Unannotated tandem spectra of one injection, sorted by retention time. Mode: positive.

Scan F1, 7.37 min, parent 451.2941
 Peak m/z         I
-------------------
 129.0528     0.358
 213.1254     0.293
 259.0193     0.333
 289.2569     0.390
 311.2888     0.276
 312.6739     0.439
 341.2393     0.374
 382.2433     0.390
 392.3963     0.415
 413.3324     0.366
 417.3357     0.285
 431.3359     1.000
 448.3589     0.317
 449.2856     0.341

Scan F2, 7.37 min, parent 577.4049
 Peak m/z         I
-------------------
 165.0964     0.099
 267.1643     0.087
 365.1495     0.164
 397.3403     0.144
 398.3366     0.087
 406.2931     0.097
 415.3559     0.091
 496.4133     0.089
 529.3046     0.107
 537.3669     0.128
 557.9915     0.113
 573.0618     0.097
 575.3402     0.196
 575.4116     1.000

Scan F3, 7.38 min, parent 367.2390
 Peak m/z         I
-------------------
  95.0854     0.086
 233.8924     0.086
 243.0855     0.065
 245.0881     0.080
 285.1380     0.112
 295.3065     0.106
 306.2137     0.074
 311.0776     0.093
 325.2672     0.097
 349.2639     0.093
 364.2899     0.073
 365.1361     1.000
 365.2668     0.078
 367.2432     0.771

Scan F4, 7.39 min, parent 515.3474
 Peak m/z         I
-------------------
 237.2129     0.133
 253.2185     0.168
 282.2817     0.175
 329.1412     0.136
 341.2130     0.162
 354.2137     0.143
 430.3075     0.127
 446.1862     0.149
 498.3391     0.143
 512.0189     0.130
 513.2492     0.133
 513.3168     0.225
 513.5469     0.127
 515.3514     1.000

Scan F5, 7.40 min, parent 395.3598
 Peak m/z         I
-------------------
 143.9447     0.133
 145.1031     0.128
 147.1213     0.120
 157.1061     0.133
 213.1396     0.120
 213.1628     0.136
 242.2018     0.128
 247.2522     0.128
 249.1555     0.136
 293.2953     0.128
 301.2948     0.196
 339.1865     0.130
 348.2826     0.128
 395.3645     1.000

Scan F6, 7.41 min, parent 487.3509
 Peak m/z         I
-------------------
  79.9254     0.750
  95.0504     1.000
 324.8043     0.813
 341.3123     0.875
 352.3095     0.854
 377.2664     0.771
 405.2059     0.750
 421.2190     0.750
 427.2164     0.750
 449.0960     0.834
 469.3428     0.813
 485.1092     0.834
 485.2213     0.916
 485.3821     0.791

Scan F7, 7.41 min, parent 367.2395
 Peak m/z         I
-------------------
 155.0770     0.050
 183.1141     0.083
 217.2124     0.050
 265.2155     0.054
 267.1834     0.072
 292.2873     0.056
 323.1671     0.054
 334.2741     0.056
 359.9266     0.083
 362.1541     0.054
 365.1348     1.000
 365.2694     0.090
 367.2400     0.146

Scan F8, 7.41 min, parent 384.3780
 Peak m/z         I
-------------------
 107.0663     0.238
 187.0213     0.254
 260.0867     0.249
 268.1277     0.197
 276.3408     0.161
 323.2172     0.181
 324.2055     0.166
 327.3453     0.161
 363.2079     0.197
 365.3238     0.238
 366.3730     1.000
 367.3711     0.166
 367.3803     0.166
 382.6825     0.207

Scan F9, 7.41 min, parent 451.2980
 Peak m/z         I
-------------------
 147.0610     0.157
 165.0757     0.110
 165.0961     0.118
 203.1956     0.138
 245.9457     0.121
 267.2745     0.135
 340.2981     0.112
 349.2527     0.126
 401.2257     0.098
 409.1973     0.107
 413.3193     0.242
 423.3376     0.107
 448.7253     0.155
 451.2995     1.000

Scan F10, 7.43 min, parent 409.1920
 Peak m/z         I
-------------------
 238.1888     0.762
 239.2313     0.635
 240.9955     0.888
 241.2489     0.635
 281.0125     1.000
 308.2897     0.825
 312.2936     0.619
 322.8668     0.587
 339.1465     0.762
 367.2478     0.603
 377.4561     0.587
 389.3227     0.587
 399.7437     0.587
 406.8626     0.571

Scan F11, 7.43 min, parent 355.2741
 Peak m/z         I
-------------------
 112.0620     0.686
 141.1219     0.486
 141.1644     0.628
 209.7535     0.514
 243.1415     0.657
 255.0940     0.686
 257.1740     0.557
 286.8447     0.686
 296.3440     0.757
 311.2042     0.700
 331.3088     1.000
 332.3049     0.800
 338.8276     0.743
 353.2549     0.700

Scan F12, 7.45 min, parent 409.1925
 Peak m/z         I
-------------------
 140.9825     0.656
 152.9578     0.609
 211.7531     0.625
 226.1859     0.843
 241.2645     0.750
 265.0148     0.766
 287.2664     0.672
 296.2859     1.000
 308.2869     0.656
 316.1429     0.640
 391.1945     0.688
 392.7826     0.703
 393.1890     0.718
 407.3118     0.625

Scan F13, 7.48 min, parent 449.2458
 Peak m/z         I
-------------------
 169.8069     0.081
 171.9064     0.075
 236.1964     0.076
 289.0773     0.088
 313.0855     0.081
 323.2578     0.071
 339.8910     0.076
 369.2980     1.000
 370.3002     0.243
 371.2993     0.076
 371.3327     0.079
 409.2026     0.102
 413.3196     0.102
 431.3365     0.076

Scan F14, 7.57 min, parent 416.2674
 Peak m/z         I
-------------------
 129.0583     0.034
 182.1513     0.031
 279.1039     0.034
 318.1951     0.038
 318.6959     0.035
 351.3502     0.035
 374.2726     0.038
 391.7534     0.044
 395.3901     0.032
 405.2812     0.068
 406.3006     0.035
 413.7850     0.033
 414.3820     0.046
 416.2733     1.000

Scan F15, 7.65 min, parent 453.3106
 Peak m/z         I
-------------------
 105.0739     0.810
 114.0131     1.000
 172.9283     0.810
 223.1814     0.793
 226.2875     0.776
 227.9943     0.724
 257.0112     0.983
 313.2827     0.845
 327.2807     0.758
 405.3744     0.724
 439.4181     0.724
 446.1032     0.672
 449.9106     0.690
 451.3114     0.966

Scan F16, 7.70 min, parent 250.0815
 Peak m/z         I
-------------------
 134.0922     0.206
 135.1475     0.223
 151.0509     0.189
 170.0714     0.126
 176.0581     0.134
 177.0724     0.168
 178.0776     0.206
 203.0731     0.319
 204.0804     0.437
 205.9883     0.122
 209.1541     0.265
 209.1858     0.214
 232.0748     1.000
 233.0787     0.202

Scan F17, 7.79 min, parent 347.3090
 Peak m/z         I
-------------------
 107.0850     0.393
 130.8851     0.273
 133.0871     0.461
 151.0960     1.000
 153.1006     0.308
 165.1270     0.333
 197.2227     0.385
 209.1113     0.248
 325.6554     0.051
 326.1548     0.265
 327.2989     0.350

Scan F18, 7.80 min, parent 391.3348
 Peak m/z         I
-------------------
 120.9854     0.289
 133.0831     0.451
 138.8518     0.310
 195.1210     0.373
 197.1276     0.303
 297.3317     0.296
 325.2679     0.423
 326.2519     0.317
 353.2931     0.282
 355.3012     0.282
 366.1350     0.303
 388.3888     0.338
 389.3914     0.613
 391.3380     1.000

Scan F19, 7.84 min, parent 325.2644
 Peak m/z         I
-------------------
 117.1092     0.625
 176.2077     0.359
 177.2290     0.453
 187.8336     0.641
 211.2032     0.422
 263.1971     0.609
 285.2830     0.578
 286.2856     0.500
 290.8671     0.422
 307.2564     0.609
 308.2585     0.688
 312.9590     0.375
 323.2427     0.297
 323.2892     1.000

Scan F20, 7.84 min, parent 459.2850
 Peak m/z         I
-------------------
 149.1322     0.115
 185.1292     0.134
 188.1474     0.147
 208.9761     0.128
 216.0907     0.169
 329.1814     0.118
 359.3233     0.128
 423.2119     0.153
 443.3492     0.118
 448.3041     0.169
 456.2108     0.153
 457.2730     0.281
 457.3442     0.674
 459.2917     1.000

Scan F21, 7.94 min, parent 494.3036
 Peak m/z         I
-------------------
  91.9043     0.333
 133.0870     0.363
 216.1429     0.356
 261.1505     0.333
 283.2492     0.348
 337.1080     0.348
 375.2051     0.341
 396.2377     0.363
 472.3136     0.417
 483.3164     0.371
 483.8504     0.432
 491.3307     0.394
 492.2922     0.818
 492.7992     1.000

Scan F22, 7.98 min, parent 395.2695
 Peak m/z         I
-------------------
 149.1322     0.536
 157.9758     0.474
 158.9805     0.495
 176.9854     0.464
 215.2022     0.618
 216.0966     0.453
 315.1641     0.453
 319.3007     0.505
 333.1658     0.495
 334.1583     0.515
 341.2761     0.443
 354.1955     1.000
 372.2026     0.587
 393.2563     0.464

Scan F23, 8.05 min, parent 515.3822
 Peak m/z         I
-------------------
 127.1480     0.417
 178.9526     0.458
 190.1207     0.521
 226.2036     0.417
 226.9436     0.417
 245.1389     0.792
 289.3479     0.448
 301.3432     0.417
 313.2579     0.489
 313.3002     0.448
 447.2083     0.479
 495.3709     1.000
 500.3538     0.448
 513.3679     0.532

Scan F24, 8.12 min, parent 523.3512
 Peak m/z         I
-------------------
 117.0703     0.052
 151.0731     0.040
 206.9753     0.049
 211.0999     0.045
 317.2232     0.043
 320.8779     0.041
 332.1961     0.045
 508.4795     0.047
 516.1711     0.040
 516.9266     0.047
 520.3749     0.045
 521.3428     0.371
 521.4937     0.041
 523.3583     1.000

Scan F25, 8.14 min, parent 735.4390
 Peak m/z         I
-------------------
 200.1799     0.034
 227.2027     0.060
 255.2284     0.074
 346.9547     0.032
 503.4135     0.033
 620.1021     0.035
 670.4141     0.045
 711.7717     0.039
 724.9653     0.038
 732.4753     0.032
 732.9643     0.064
 733.4808     0.055
 733.4896     0.075
 735.4485     1.000

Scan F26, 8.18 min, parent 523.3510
 Peak m/z         I
-------------------
 124.9382     0.179
 145.0982     0.204
 245.0563     0.183
 344.0393     0.200
 356.1610     0.217
 394.9078     0.196
 444.4899     0.221
 452.3077     0.196
 454.7708     0.213
 457.0700     0.183
 468.5193     0.187
 482.3371     0.238
 513.7416     0.179
 521.3439     1.000

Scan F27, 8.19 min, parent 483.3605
 Peak m/z         I
-------------------
 135.1177     0.085
 141.0582     0.089
 160.0413     0.079
 171.0985     0.144
 189.1179     0.082
 239.2223     0.085
 296.3408     0.085
 333.9145     0.080
 355.2188     0.089
 452.3007     0.082
 465.2963     0.099
 480.3633     0.107
 481.3513     0.092
 483.3663     1.000

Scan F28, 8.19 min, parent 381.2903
 Peak m/z         I
-------------------
  91.8662     0.667
 147.0829     0.950
 163.8023     0.583
 171.1011     0.600
 174.9918     0.600
 191.8346     0.316
 226.9565     0.650
 230.1062     0.667
 286.3429     0.667
 338.3481     0.767
 364.7578     0.450
 375.2439     1.000
 376.3629     0.517
 379.2722     0.517

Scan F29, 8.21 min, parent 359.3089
 Peak m/z         I
-------------------
 109.1035     0.232
 137.1427     0.135
 154.9632     0.151
 163.0720     0.127
 227.1238     0.120
 249.0145     0.124
 249.2637     0.224
 263.0323     0.108
 267.2674     0.599
 268.2658     0.251
 285.2820     0.216
 286.3058     0.174
 341.3085     1.000
 342.3152     0.170

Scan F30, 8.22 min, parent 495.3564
 Peak m/z         I
-------------------
 158.9658     0.540
 226.9519     0.592
 242.0287     0.632
 267.2585     0.671
 271.2397     0.632
 336.8523     0.605
 379.2837     0.540
 382.3015     0.947
 437.8927     0.540
 449.2737     0.750
 486.7137     0.618
 493.2854     1.000
 493.3229     0.553
 493.8065     0.553

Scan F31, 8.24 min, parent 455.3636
 Peak m/z         I
-------------------
  97.0303     0.330
 133.0824     0.330
 174.1264     0.480
 187.1221     0.310
 245.0414     0.470
 291.2233     0.370
 295.1664     0.600
 390.8439     0.340
 416.3965     0.450
 438.1798     0.430
 451.9436     0.320
 452.2906     0.440
 453.3359     0.330
 455.3702     1.000

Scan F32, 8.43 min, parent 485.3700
 Peak m/z         I
-------------------
 175.1339     0.417
 201.1271     0.548
 226.9588     0.464
 326.7481     0.488
 385.3781     0.417
 441.3271     0.500
 445.2999     0.476
 451.3037     0.667
 466.3638     0.560
 467.3823     0.440
 469.4199     0.500
 478.4498     0.488
 483.2245     0.560
 483.3299     1.000

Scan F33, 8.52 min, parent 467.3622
 Peak m/z         I
-------------------
 137.1355     0.051
 257.2345     0.051
 271.1443     0.059
 319.9798     0.048
 326.0718     0.073
 341.2314     0.051
 369.2642     0.064
 424.3498     0.048
 427.3070     0.055
 443.2899     0.053
 465.1471     0.048
 465.2939     0.278
 465.3549     0.099
 467.3675     1.000

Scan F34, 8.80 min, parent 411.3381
 Peak m/z         I
-------------------
 106.0760     0.041
 107.0849     0.042
 109.1005     0.045
 132.0649     0.051
 268.2745     0.066
 285.1718     0.050
 301.1299     0.102
 347.3028     0.048
 365.7046     0.041
 395.3494     0.050
 397.6532     0.053
 402.2227     0.052
 404.4733     0.045
 411.3430     1.000

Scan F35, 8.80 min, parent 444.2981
 Peak m/z         I
-------------------
 141.1573     0.039
 191.0936     0.043
 390.8558     0.046
 418.7596     0.040
 423.3256     0.044
 425.3346     0.040
 425.3880     0.041
 433.3146     0.046
 433.8048     0.121
 434.8157     0.039
 439.9941     0.040
 441.3048     0.045
 442.3382     0.046
 444.3045     1.000

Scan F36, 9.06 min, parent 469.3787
 Peak m/z         I
-------------------
 153.0860     0.039
 200.0702     0.047
 203.0655     0.048
 288.7259     0.044
 404.1497     0.043
 423.9859     0.040
 440.2997     0.047
 447.0704     0.038
 463.7454     0.042
 466.3250     0.052
 466.7506     0.050
 467.3643     0.076
 467.8091     0.047
 469.3845     1.000

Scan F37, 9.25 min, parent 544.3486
 Peak m/z         I
-------------------
 104.0400     0.053
 135.0758     0.064
 229.9609     0.059
 236.1441     0.046
 272.8447     0.044
 399.3416     0.058
 510.3358     0.048
 511.4245     0.046
 537.6059     0.053
 541.8815     0.102
 541.9202     0.053
 542.3409     0.146
 542.8394     0.143
 544.3534     1.000

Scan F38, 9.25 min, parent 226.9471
 Peak m/z         I
-------------------
  90.1080     0.032
 114.9543     0.187
 115.9680     0.178
 133.0111     0.050
 153.0660     0.288
 158.9645     1.000
 184.9908     0.187
 209.1887     0.123
 225.1331     0.151

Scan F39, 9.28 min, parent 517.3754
 Peak m/z         I
-------------------
 161.9932     0.081
 226.9444     0.129
 233.1090     0.290
 242.9269     0.074
 251.2330     0.098
 318.0916     0.068
 342.9280     0.074
 447.3424     0.065
 475.2412     0.068
 477.3044     0.096
 492.4332     0.078
 514.3629     0.079
 515.3640     0.192
 517.3816     1.000

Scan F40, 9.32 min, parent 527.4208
 Peak m/z         I
-------------------
 200.9577     0.067
 226.9501     0.091
 256.9539     0.061
 362.8214     0.118
 442.0967     0.083
 459.1656     0.074
 459.2765     0.068
 518.6522     0.089
 520.3625     0.065
 524.8432     0.087
 525.2730     0.063
 525.3509     0.078
 525.4052     0.224
 527.4248     1.000

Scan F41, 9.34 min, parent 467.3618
 Peak m/z         I
-------------------
 118.9316     0.490
 183.8581     0.490
 193.2039     0.530
 196.2284     0.367
 276.2148     0.459
 310.1617     0.398
 329.2455     0.439
 346.8943     0.479
 400.2844     0.530
 411.3466     0.367
 426.1717     0.398
 429.3704     1.000
 430.3804     0.479
 460.1633     0.449

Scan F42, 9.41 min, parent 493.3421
 Peak m/z         I
-------------------
 218.0778     0.035
 328.2595     0.084
 329.1797     0.032
 346.4228     0.064
 349.2369     0.105
 350.2415     0.033
 430.6610     0.045
 458.9503     0.037
 460.8711     0.031
 480.3389     0.037
 484.1240     0.032
 485.3423     0.048
 490.3098     0.041
 493.3484     1.000

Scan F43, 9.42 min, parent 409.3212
 Peak m/z         I
-------------------
 135.0060     0.302
 174.9488     0.107
 189.1661     0.145
 216.9125     0.169
 226.9517     0.141
 365.3073     0.066
 389.1050     0.120
 389.1914     0.141
 397.1556     0.025
 407.3517     0.186
 407.3869     0.066
 409.3252     1.000

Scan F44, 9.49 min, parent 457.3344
 Peak m/z         I
-------------------
 121.9809     0.178
 144.8532     0.167
 184.8820     0.178
 195.1506     0.204
 244.2032     0.122
 274.9587     0.170
 321.8616     0.133
 345.2203     0.289
 413.2616     0.130
 425.1157     0.148
 442.4510     0.137
 454.3148     0.137
 455.3263     0.359
 457.3350     1.000

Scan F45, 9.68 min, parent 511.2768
 Peak m/z         I
-------------------
 142.9396     1.000
 142.9695     0.198
 158.9675     0.552
 237.1635     0.328
 242.9238     0.250
 362.9496     0.319
 417.2654     0.267
 432.7463     0.388
 434.8937     0.336
 441.1630     0.379
 469.3628     0.388
 470.3680     0.293
 508.3273     0.293
 509.3600     0.396

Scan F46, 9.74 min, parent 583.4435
 Peak m/z         I
-------------------
 128.9522     0.163
 226.9499     0.280
 325.8422     0.163
 378.9057     0.207
 559.6333     0.170
 560.0242     0.163
 570.4915     0.153
 580.3857     1.000
 580.7200     0.173
 580.8876     0.463
 581.0547     0.157
 581.3873     0.520
 581.4893     0.150
 581.7229     0.183

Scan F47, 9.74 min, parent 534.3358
 Peak m/z         I
-------------------
 226.9532     0.151
 235.1393     0.125
 352.8892     0.102
 362.9362     0.125
 363.9260     0.092
 490.4400     0.122
 526.2362     0.087
 530.8807     0.115
 531.3798     0.163
 531.4954     0.097
 531.6902     0.158
 532.0211     0.138
 532.3648     0.112
 534.3419     1.000

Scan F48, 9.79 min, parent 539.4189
 Peak m/z         I
-------------------
 226.9561     0.511
 242.9273     0.402
 258.1260     0.630
 288.9994     0.435
 412.8421     0.467
 496.2442     0.489
 496.8873     0.402
 525.2773     0.413
 533.6447     0.391
 536.3602     0.782
 536.7020     0.522
 536.8615     1.000
 537.4637     0.489
 537.8693     0.533

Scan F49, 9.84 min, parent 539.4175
 Peak m/z         I
-------------------
 243.1047     0.215
 263.1263     0.343
 298.3111     0.209
 313.0227     0.256
 350.8177     0.233
 492.4969     0.262
 517.2715     0.384
 522.4800     0.372
 524.4804     0.221
 536.3608     0.436
 536.6202     0.279
 536.8653     1.000
 537.3626     0.273
 539.4245     0.982

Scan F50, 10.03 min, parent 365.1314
 Peak m/z         I
-------------------
 158.9652     0.226
 226.9555     0.109
 281.1790     0.179
 299.0084     0.148
 322.8557     0.156
 326.6541     0.113
 347.9110     0.101
 363.2191     0.136
 365.1320     1.000

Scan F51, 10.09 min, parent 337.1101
 Peak m/z         I
-------------------
 210.8619     0.216
 238.9051     0.338
 259.8655     0.396
 272.0991     0.036
 272.9468     0.252
 275.8912     0.295
 313.8080     0.288
 318.2237     0.374
 337.1060     1.000

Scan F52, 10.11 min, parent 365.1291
 Peak m/z         I
-------------------
 163.9526     0.886
 176.9720     0.978
 300.8875     0.500
 323.2247     1.000
 324.0984     0.614
 324.3528     0.932

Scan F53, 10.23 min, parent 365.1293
 Peak m/z         I
-------------------
 112.9203     0.233
 214.9083     0.233
 274.7660     0.063
 331.1857     0.302
 365.1342     1.000

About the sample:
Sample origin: Homo sapiens
Acquired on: maXis
Study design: Skin swabs from many body sites of two healthy volunteers were analysed by LC-MS/MS to map the molecular composition of the skin surface in 3D. Beauty products used by the subjects and blanks are also included.
This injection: method: electrospray ionization (positive), C18 reverse phase, maXis Impact; material: skin swab; clinical group: healthy; extract: ethanol-water (1:1)
Study: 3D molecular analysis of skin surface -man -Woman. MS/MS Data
